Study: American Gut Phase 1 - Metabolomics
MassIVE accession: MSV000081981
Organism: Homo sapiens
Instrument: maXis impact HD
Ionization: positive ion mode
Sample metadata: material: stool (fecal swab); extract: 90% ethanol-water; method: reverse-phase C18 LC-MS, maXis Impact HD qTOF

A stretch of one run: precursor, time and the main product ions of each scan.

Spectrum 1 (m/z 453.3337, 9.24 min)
m/z 453.3303, 100 | 98.9837, 22 | 187.0358, 17 | 188.0375, 14 | 187.0047, 9 | 435.3781, 8 | 184.8867, 7 | 407.3382, 7 | 99.0777, 6 | 299.3571, 6 | 189.1596, 6 | 451.2445, 6 | 451.2831, 6 | 140.0650, 5 | 205.0478, 5 | 435.1825, 5.

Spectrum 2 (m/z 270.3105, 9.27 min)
m/z 107.9641, 100 | 181.0830, 96 | 229.1280, 87 | 203.0311, 83.

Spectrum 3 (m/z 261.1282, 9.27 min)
m/z 261.1282, 100 | 235.0851, 5.

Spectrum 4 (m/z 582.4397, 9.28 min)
m/z 582.4484, 100 | 558.0265, 10 | 325.2900, 9 | 87.0456, 9 | 179.1427, 9 | 564.4977, 9 | 580.5990, 8 | 213.2179, 8 | 407.4011, 8 | 496.8200, 8 | 505.2968, 8 | 133.0986, 7 | 250.1665, 7 | 313.2836, 7 | 381.2371, 7 | 511.6232, 7 | 300.2732, 6 | 310.3036, 6.

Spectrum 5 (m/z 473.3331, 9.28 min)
m/z 471.3308, 100 | 98.9828, 27 | 267.1667, 25 | 435.3626, 19 | 471.2592, 9 | 458.1990, 7 | 390.2900, 7 | 471.4792, 6 | 229.0705, 6 | 279.1707, 6 | 309.1057, 6 | 415.2094, 6 | 207.2125, 6 | 285.1859, 6 | 412.9954, 6 | 345.3114, 5 | 427.2543, 5 | 171.0168, 4.

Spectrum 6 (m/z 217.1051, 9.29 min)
m/z 217.1031, 100 | 161.1042, 8 | 150.0961, 5.

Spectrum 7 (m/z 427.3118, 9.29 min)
m/z 163.1102, 100 | 133.0826, 97 | 95.0821, 81 | 317.1622, 78 | 380.3937, 78 | 425.2927, 78 | 137.0925, 72 | 191.1043, 72 | 203.1045, 72 | 317.1379, 64 | 190.8979, 61 | 282.2845, 56 | 165.0863, 53 | 199.0005, 50 | 215.1001, 50 | 354.3258, 50.

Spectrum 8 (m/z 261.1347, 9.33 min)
m/z 261.1309, 100 | 138.1022, 6 | 218.1388, 5 | 231.0299, 4 | 90.9708, 4.

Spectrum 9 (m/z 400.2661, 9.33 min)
m/z 299.1600, 100 | 199.0710, 87 | 101.0951, 17 | 83.0852, 10 | 300.1649, 9 | 200.0725, 6 | 191.9014, 5 | 190.9085, 5.

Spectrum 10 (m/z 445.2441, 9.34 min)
m/z 443.3313, 100 | 89.0594, 33 | 443.2840, 21 | 399.2476, 21 | 400.2512, 19 | 108.0540, 15 | 135.1131, 13 | 107.9641, 12 | 156.0680, 12 | 95.0160, 12 | 216.9184, 12 | 135.0801, 11 | 443.0127, 11 | 123.0785, 10 | 80.9464, 9 | 83.0826, 9 | 429.0882, 9 | 426.9755, 8.

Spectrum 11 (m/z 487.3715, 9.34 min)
m/z 261.1067, 100 | 259.0556, 88 | 399.2541, 81 | 215.1446, 75 | 448.3775, 75 | 80.9497, 69 | 385.1983, 69 | 353.2535, 66 | 471.3257, 66 | 485.3479, 66 | 140.0663, 62 | 327.1960, 56 | 233.1307, 53 | 484.2238, 53 | 483.4008, 50.

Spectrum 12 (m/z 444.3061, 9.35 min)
m/z 399.2520, 100 | 299.1619, 67 | 400.2512, 23 | 444.3045, 18 | 275.0953, 14 | 103.0388, 11 | 202.2365, 10 | 126.9758, 10 | 183.0642, 10 | 399.1870, 9 | 300.3435, 9 | 440.5027, 9 | 200.0742, 9 | 301.1230, 8 | 263.1610, 7 | 429.0703, 7 | 441.2744, 7 | 199.0636, 7.

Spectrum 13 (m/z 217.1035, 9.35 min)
m/z 217.1051, 100 | 198.1492, 10.

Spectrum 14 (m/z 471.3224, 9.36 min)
m/z 471.3286, 100 | 469.3133, 11 | 89.0567, 7 | 265.0909, 7 | 179.0526, 6 | 115.0729, 6 | 240.1505, 6 | 307.1840, 5 | 301.0328, 5 | 469.3940, 5 | 328.0074, 5 | 410.1800, 4 | 96.0892, 4 | 275.1273, 4 | 468.5418, 4 | 452.4362, 3.

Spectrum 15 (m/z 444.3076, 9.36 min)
m/z 399.2503, 100 | 199.0750, 20 | 83.0831, 9 | 101.0877, 9 | 299.1647, 8 | 203.0938, 8 | 361.1245, 8 | 313.2590, 7 | 341.1896, 7 | 418.3711, 7 | 87.0400, 7 | 255.2326, 7 | 400.2379, 6 | 442.3262, 6 | 273.1078, 5 | 373.2252, 5 | 422.0395, 5 | 436.3219, 5.

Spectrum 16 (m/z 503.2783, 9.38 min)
m/z 503.2812, 100 | 457.2762, 27 | 501.3509, 15 | 416.2366, 9 | 137.1304, 9 | 146.1085, 8 | 458.2793, 8 | 433.1484, 6 | 225.1095, 6 | 478.3997, 6 | 443.2751, 5 | 459.0150, 5 | 293.8137, 5 | 219.0696, 4 | 307.2711, 4 | 431.7559, 4 | 500.2653, 4.

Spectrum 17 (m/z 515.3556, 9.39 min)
m/z 515.3505, 100 | 512.4969, 22 | 284.2689, 10 | 267.1723, 9 | 494.4867, 8 | 180.8870, 7 | 118.0836, 7 | 472.2758, 7 | 283.2646, 7 | 191.9031, 6 | 158.1187, 6 | 183.0986, 6 | 257.2556, 6 | 513.4083, 6 | 190.9037, 6 | 494.8019, 5 | 500.5013, 5 | 165.0113, 5.

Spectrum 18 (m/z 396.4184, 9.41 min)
m/z 396.4235, 100 | 299.1601, 88 | 199.0704, 50 | 394.2074, 13 | 394.4215, 11 | 190.9076, 10 | 142.9985, 9 | 358.3506, 8 | 284.2866, 8 | 101.0969, 8 | 219.9586, 7 | 256.2685, 7 | 350.3053, 7 | 353.2199, 7 | 88.0754, 7 | 394.3577, 7 | 201.2061, 7 | 227.1957, 7.

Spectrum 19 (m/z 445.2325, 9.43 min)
m/z 443.3317, 100 | 399.2533, 72 | 443.2935, 66 | 199.0670, 29 | 124.9910, 25 | 299.1512, 21 | 400.2502, 20 | 115.0739, 19 | 341.1837, 19 | 442.3284, 17 | 401.2659, 16 | 101.0919, 15 | 88.0195, 14 | 343.1841, 13 | 242.1250, 13 | 283.1363, 13 | 189.1075, 12 | 404.9799, 12.

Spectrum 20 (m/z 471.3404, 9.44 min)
m/z 404.0612, 100 | 89.0574, 91 | 288.1747, 80 | 355.1257, 77 | 283.1768, 69 | 148.9380, 63 | 190.1570, 63 | 304.9785, 49 | 331.2701, 49 | 381.2657, 49 | 411.3199, 49.

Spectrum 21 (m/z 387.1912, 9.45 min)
m/z 385.2573, 100 | 341.2044, 40 | 244.1009, 19 | 193.0853, 11 | 184.8843, 10 | 290.0587, 10 | 190.8944, 10 | 359.0663, 10 | 124.0835, 9 | 153.0605, 9 | 340.1849, 9 | 283.1436, 8.

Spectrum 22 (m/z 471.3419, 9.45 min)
m/z 468.3541, 100 | 469.2430, 62 | 98.9915, 58 | 469.3616, 46 | 147.1178, 45 | 425.2140, 36 | 209.0143, 30 | 390.9670, 30 | 89.0579, 28 | 80.9447, 27 | 104.9950, 27 | 137.0215, 27 | 352.1047, 27 | 425.2852, 27 | 398.2774, 26 | 456.2086, 26 | 188.1497, 24 | 185.0240, 23.

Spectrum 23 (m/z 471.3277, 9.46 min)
m/z 471.3320, 100 | 469.1475, 5 | 304.0140, 4 | 408.2443, 4 | 383.2899, 4 | 99.0663, 3 | 82.9431, 3 | 99.0378, 3 | 135.1022, 3 | 317.1752, 3 | 230.2532, 3 | 430.7058, 3 | 452.3685, 3 | 453.3253, 3 | 252.8784, 3 | 350.9192, 2 | 469.1968, 2 | 262.8277, 2.

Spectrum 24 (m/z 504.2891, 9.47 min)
m/z 457.2787, 100 | 504.2888, 89 | 140.0726, 51 | 425.2978, 49 | 502.3485, 46 | 164.9011, 41 | 501.3807, 41 | 502.3103, 36 | 363.1562, 34 | 405.1717, 34 | 181.9507, 33 | 458.2866, 31 | 388.1298, 30 | 501.2415, 30 | 137.0114, 28 | 343.1661, 28 | 418.7750, 26.

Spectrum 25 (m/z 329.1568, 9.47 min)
m/z 329.1553, 100 | 191.7708, 8 | 229.0833, 7 | 284.0563, 7 | 283.1531, 6 | 184.2045, 6 | 132.9849, 6 | 149.1369, 6 | 284.8216, 6 | 252.9842, 5 | 158.9659, 5 | 162.9034, 5 | 179.0652, 5 | 133.0808, 5 | 159.1107, 5.

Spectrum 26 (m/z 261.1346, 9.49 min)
m/z 189.0910, 100 | 201.1395, 74 | 154.0877, 69 | 231.0282, 60.

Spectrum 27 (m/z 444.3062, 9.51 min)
m/z 399.2503, 100 | 299.1637, 19 | 199.0714, 18 | 107.9651, 15 | 400.2536, 13 | 208.9565, 9 | 353.2308, 8 | 442.3002, 7 | 117.0675, 7 | 137.1084, 6 | 191.1374, 6 | 129.0335, 6 | 140.0699, 6 | 103.0144, 5 | 403.6991, 5 | 442.4074, 5 | 107.0689, 5 | 301.1877, 5.

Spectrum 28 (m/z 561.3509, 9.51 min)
m/z 559.3818, 100 | 310.3084, 65 | 282.2766, 35 | 559.5223, 27 | 421.2350, 14 | 515.3196, 12 | 166.0920, 11 | 124.0850, 11 | 283.2832, 11 | 559.1230, 10 | 457.2763, 10 | 299.3049, 10 | 123.1273, 9 | 116.0801, 8 | 200.8849, 8 | 115.0729, 8 | 558.4009, 7 | 327.3083, 7.

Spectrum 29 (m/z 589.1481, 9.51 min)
m/z 587.5486, 100 | 421.2297, 43 | 140.0665, 20 | 422.2396, 16 | 586.0532, 14 | 366.2664, 13 | 587.4009, 13 | 228.9077, 11 | 177.9852, 9 | 252.9327, 8 | 578.6519, 8 | 587.2527, 8 | 309.3368, 7 | 184.1048, 7 | 206.1478, 7 | 340.0054, 7 | 586.4075, 7 | 312.2979, 6.

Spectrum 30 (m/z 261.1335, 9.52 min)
m/z 122.0588, 100 | 208.0748, 69 | 259.1220, 60 | 91.9780, 51 | 175.0517, 51 | 205.0450, 46.

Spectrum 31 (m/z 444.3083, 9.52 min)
m/z 399.2482, 100 | 299.1611, 43 | 101.0959, 31 | 400.2588, 19 | 343.1881, 18 | 398.9405, 14 | 300.1711, 12 | 107.9658, 11 | 167.0826, 11 | 226.0467, 11 | 96.0421, 10 | 225.0428, 10 | 400.2219, 10 | 205.1559, 9 | 442.2802, 9 | 398.8996, 8 | 293.8977, 8 | 442.3585, 8.

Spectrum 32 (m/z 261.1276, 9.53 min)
m/z 261.1282, 100 | 137.0616, 7.

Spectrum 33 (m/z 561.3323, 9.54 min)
m/z 561.3251, 100 | 559.3832, 83 | 559.5209, 24 | 282.2765, 16 | 310.3072, 16 | 559.1354, 7 | 559.3349, 7 | 534.9508, 6 | 111.0742, 6 | 515.3194, 5 | 175.1404, 5 | 307.2524, 5 | 558.7379, 5 | 297.2867, 4 | 309.3442, 4 | 523.0440, 4 | 438.1938, 4 | 107.9650, 3.

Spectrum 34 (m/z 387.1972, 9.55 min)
m/z 387.1946, 100 | 385.2978, 27 | 385.2581, 19 | 341.2001, 12 | 339.3439, 9 | 282.8257, 8 | 371.2335, 7 | 339.2393, 6 | 342.1948, 6 | 286.9211, 5 | 385.2201, 5 | 283.1410, 5 | 322.3297, 5 | 323.3271, 4.

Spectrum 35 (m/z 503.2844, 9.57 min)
m/z 503.2809, 100 | 501.3390, 14 | 500.4172, 12 | 122.0871, 10 | 197.0770, 9 | 98.9877, 8 | 156.0052, 8 | 298.1158, 8 | 501.3975, 8 | 155.0804, 7 | 344.7937, 7 | 87.0453, 6 | 264.1512, 6 | 399.2453, 6 | 383.1868, 5 | 452.8567, 5 | 412.2729, 5 | 264.2682, 5.

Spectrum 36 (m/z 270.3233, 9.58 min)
m/z 85.1013, 100 | 118.0638, 60 | 200.1291, 51 | 230.1435, 34.

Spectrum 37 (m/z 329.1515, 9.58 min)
m/z 329.1551, 100 | 251.2404, 10 | 327.2335, 8 | 160.9098, 8 | 243.8508, 7 | 178.1621, 6 | 124.0872, 5 | 179.1050, 5 | 301.1572, 5 | 283.1514, 5 | 283.7296, 5.

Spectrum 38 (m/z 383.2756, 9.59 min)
m/z 383.2729, 100 | 338.3433, 24 | 203.1245, 19 | 339.3463, 15 | 321.3075, 12 | 381.2681, 10 | 186.0748, 9 | 381.1606, 8 | 314.9899, 8 | 381.2005, 7 | 381.3248, 7 | 367.1701, 6 | 261.0987, 5 | 326.2364, 5 | 171.1367, 5 | 322.3142, 5.

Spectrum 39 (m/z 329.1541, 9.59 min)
m/z 329.1555, 100 | 283.1417, 11 | 327.3950, 10 | 263.0168, 9 | 185.1495, 8 | 270.3112, 7 | 290.0062, 6 | 191.1407, 6 | 263.8964, 6 | 225.1063, 5 | 287.9870, 5 | 270.2813, 5.

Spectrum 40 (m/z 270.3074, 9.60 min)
m/z 228.9730, 100 | 166.0837, 91 | 227.1656, 89 | 85.0994, 86 | 148.0857, 83 | 108.0425, 69 | 204.0537, 69 | 234.9637, 57.

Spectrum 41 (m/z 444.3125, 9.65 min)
m/z 399.2407, 100 | 299.1727, 20 | 401.2485, 17 | 107.9630, 16 | 303.0421, 11 | 227.0655, 11 | 400.2410, 11 | 341.1802, 10 | 400.1936, 10 | 80.9489, 9 | 442.7220, 9 | 213.0883, 9 | 342.7710, 9 | 227.1105, 8 | 383.2809, 8 | 419.9719, 8 | 83.0840, 7 | 199.0670, 7.

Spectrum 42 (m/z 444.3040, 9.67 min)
m/z 399.2533, 100 | 299.1604, 35 | 199.0709, 17 | 400.2511, 17 | 265.2084, 12 | 442.3596, 12 | 134.0805, 11 | 107.9699, 7 | 300.1634, 7 | 341.1906, 7 | 275.8716, 6 | 401.2330, 6 | 269.2219, 6 | 274.1327, 6 | 441.3324, 6 | 283.3071, 5 | 123.0396, 5 | 326.0333, 5.

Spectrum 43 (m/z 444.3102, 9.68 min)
m/z 399.2451, 100 | 101.0967, 44 | 299.1579, 42 | 143.0106, 30 | 229.0696, 23 | 129.0535, 18 | 442.2884, 18 | 341.1652, 17 | 341.2000, 16 | 342.1963, 15 | 295.1927, 13 | 251.1194, 12 | 283.1434, 12 | 371.0908, 12 | 191.8981, 11 | 246.1031, 11 | 305.1577, 11 | 400.2575, 11.

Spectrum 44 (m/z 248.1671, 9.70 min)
m/z 124.0857, 100 | 80.9475, 11 | 165.1268, 4.

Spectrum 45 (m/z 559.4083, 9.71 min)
m/z 556.3755, 100 | 557.3812, 57 | 87.0426, 48 | 322.7213, 48 | 516.3339, 48 | 557.4504, 48 | 556.2939, 43 | 195.1007, 40 | 469.3131, 39 | 457.2061, 37 | 479.3218, 36 | 203.1272, 33 | 244.9189, 33 | 291.1921, 31 | 89.0607, 28 | 321.1486, 28 | 389.9656, 24 | 515.3228, 24.

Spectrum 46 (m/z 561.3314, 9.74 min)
m/z 559.3797, 100 | 559.5054, 46 | 310.3075, 45 | 515.3249, 14 | 526.1742, 12 | 249.1408, 8 | 515.2447, 8 | 282.2789, 7 | 104.0745, 7 | 124.0730, 7 | 516.3109, 7 | 133.0858, 6 | 167.0644, 6 | 225.1218, 6 | 107.9611, 6 | 288.9457, 6 | 391.8897, 6 | 473.2606, 6.

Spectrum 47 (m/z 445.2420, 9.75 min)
m/z 445.2417, 100 | 443.3333, 47 | 399.2375, 39 | 341.1896, 19 | 299.1704, 16 | 400.2555, 11 | 146.8141, 8 | 195.1367, 6 | 90.9724, 6 | 385.2884, 6 | 107.9684, 6 | 217.0402, 5 | 221.1507, 5 | 221.0513, 5 | 443.2100, 5 | 153.1584, 5 | 274.2523, 5 | 205.1015, 5.

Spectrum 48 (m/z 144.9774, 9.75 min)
m/z 121.9648, 100 | 144.9800, 21 | 131.9633, 16 | 123.9629, 13 | 122.9710, 5.

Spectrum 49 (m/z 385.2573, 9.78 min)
m/z 385.2545, 100 | 383.2762, 62 | 341.1903, 29 | 338.3472, 19 | 324.8830, 17 | 303.3180, 16 | 139.1133, 14 | 218.9183, 12 | 144.0862, 11 | 150.0375, 10 | 87.0438, 9 | 383.3429, 9 | 244.0764, 8.

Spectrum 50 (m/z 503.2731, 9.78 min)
m/z 501.3659, 100 | 155.0227, 54 | 501.3062, 50 | 399.2333, 46 | 137.0535, 42 | 337.0739, 40 | 182.8949, 39 | 444.2812, 37 | 274.8018, 36 | 457.2782, 33 | 288.7578, 32 | 168.0811, 31 | 85.0989, 29 | 284.1416, 29 | 355.2560, 27 | 283.2826, 26 | 334.9673, 26 | 400.2361, 24.

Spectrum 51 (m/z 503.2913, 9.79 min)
m/z 501.3386, 100 | 501.3745, 86 | 457.2769, 67 | 102.1286, 48 | 501.1995, 46 | 411.2683, 40 | 459.0257, 30 | 437.2127, 26 | 418.9970, 25 | 103.1090, 20 | 346.9912, 20 | 488.3627, 20 | 190.9018, 18 | 336.9780, 18 | 196.0976, 16 | 500.9886, 15 | 483.3258, 14.

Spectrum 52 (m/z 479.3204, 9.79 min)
m/z 479.3193, 100 | 98.9838, 32 | 311.1364, 13 | 476.4038, 13 | 451.5494, 13 | 421.2197, 12 | 422.2015, 9 | 90.9730, 9 | 178.9941, 8 | 186.0873, 8 | 268.1685, 8 | 421.2572, 7 | 368.0218, 7 | 87.0423, 7 | 228.2305, 7 | 133.0902, 6 | 419.2325, 6 | 362.9204, 6.

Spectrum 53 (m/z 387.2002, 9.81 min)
m/z 387.1958, 100 | 385.2512, 17 | 385.2881, 10 | 338.2857, 6 | 341.1875, 6 | 190.8961, 5 | 342.1858, 4 | 149.1303, 4 | 230.9182, 4 | 359.0610, 4 | 385.1838, 3 | 371.2185, 3.

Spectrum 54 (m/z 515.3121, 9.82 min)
m/z 515.3159, 100 | 512.4982, 46 | 442.6883, 33 | 124.0727, 32 | 513.5121, 32 | 133.0839, 30 | 82.9433, 29 | 349.1622, 27 | 376.6564, 27 | 470.3156, 26 | 512.3418, 26 | 157.1681, 25 | 257.2410, 25 | 394.2191, 25 | 183.0397, 21 | 471.0263, 21 | 287.1538, 20 | 512.3738, 20.

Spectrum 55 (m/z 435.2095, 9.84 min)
m/z 98.9830, 100 | 435.2141, 28 | 116.9930, 13 | 321.1386, 10 | 267.1699, 7 | 433.2785, 6 | 115.0728, 5 | 433.2464, 5 | 374.7880, 4.

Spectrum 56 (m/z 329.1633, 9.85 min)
m/z 283.1508, 100 | 285.1718, 44 | 272.8212, 41 | 90.9779, 38 | 327.2169, 34 | 285.1317, 33 | 327.3842, 30 | 170.0802, 29 | 162.9021, 27 | 158.9579, 23.

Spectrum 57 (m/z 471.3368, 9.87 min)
m/z 337.0003, 100 | 468.8880, 92 | 342.7731, 76 | 427.2065, 76 | 80.9483, 73 | 135.0060, 73 | 327.1235, 70 | 401.0405, 70 | 174.0410, 68 | 115.0765, 65 | 301.1473, 59 | 231.1443, 57 | 268.0172, 57 | 399.2387, 57 | 468.5372, 57 | 469.2999, 57 | 409.1944, 54 | 406.3299, 49.

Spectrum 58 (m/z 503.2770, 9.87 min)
m/z 503.2826, 100 | 501.3737, 15 | 82.9435, 9 | 101.0676, 9 | 478.8345, 8 | 184.8869, 7 | 501.3106, 7 | 337.2339, 6 | 168.0803, 5 | 385.2587, 5 | 421.2252, 5 | 294.9965, 4 | 467.9352, 4 | 459.2216, 4 | 216.9109, 4 | 357.2649, 4 | 387.8170, 4 | 388.8485, 4.

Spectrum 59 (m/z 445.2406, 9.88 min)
m/z 445.2410, 100 | 443.3365, 37 | 399.2391, 33 | 443.2990, 24 | 299.1479, 14 | 246.9720, 8 | 372.2064, 8 | 387.2007, 8 | 442.2791, 7 | 417.2610, 7 | 84.0512, 6 | 107.9653, 6 | 199.0733, 6 | 303.2979, 6 | 206.8924, 5 | 341.1909, 5 | 319.1346, 5 | 333.8220, 5.

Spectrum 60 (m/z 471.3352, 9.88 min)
m/z 471.3311, 100 | 469.1950, 13 | 197.9241, 12 | 424.3402, 9 | 432.9830, 8 | 80.9472, 8 | 463.3003, 7 | 299.2560, 7 | 191.9067, 7 | 284.8094, 7 | 400.9955, 6 | 425.2780, 6 | 469.4536, 6 | 436.3705, 6 | 208.9052, 6 | 339.2659, 6 | 427.2602, 5 | 306.8130, 5.
